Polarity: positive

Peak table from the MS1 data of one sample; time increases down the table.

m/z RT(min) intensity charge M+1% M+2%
729.364 15.48 3.6e1 - - -
114.018 15.48 2.2e1 - - -
647.564 15.48 2.0e1 - - -
102.131 15.48 1.6e1 - - -
578.516 15.49 6.9e1 - - -
243.877 15.49 6.1e1 - - -
622.581 15.49 5.6e1 - - -
634.572 15.49 4.6e1 - - -
532.449 15.49 2.8e1 - - -
718.659 15.49 1.7e1 - - -
696.584 15.49 1.6e1 - - -
592.536 15.50 6.5e1 - - -
588.504 15.50 5.3e1 - - -
582.542 15.50 5.0e1 - - -
621.572 15.50 2.9e1 - - -
576.510 15.51 5.3e1 - - -
662.601 15.51 3.9e1 - - -
512.485 15.51 3.7e1 - - -
334.298 15.51 3.7e1 - - -
567.530 15.51 3.7e1 - - -
658.582 15.51 2.9e1 - - -
651.613 15.51 2.7e1 - - -
158.961 15.51 1.9e1 - - -
657.557 15.51 1.7e1 - - -
766.413 15.51 1.5e1 - - -
550.495 15.52 7.7e1 - - -
624.595 15.52 4.5e1 - - -
496.448 15.52 3.5e1 - - -
313.262 15.53 6.4e1 - - -
548.474 15.53 6.2e1 - - -
526.498 15.53 5.5e1 - - -
574.484 15.53 4.7e1 - - -
614.517 15.53 3.3e1 - - -
427.271 15.53 3.0e1 - - -
733.375 15.53 3.0e1 - - -
506.436 15.53 2.9e1 - - -
628.523 15.53 2.6e1 - - -
612.595 15.53 2.2e1 - - -
507.426 15.53 1.5e1 - - -
620.560 15.53 6.0e1 - - -
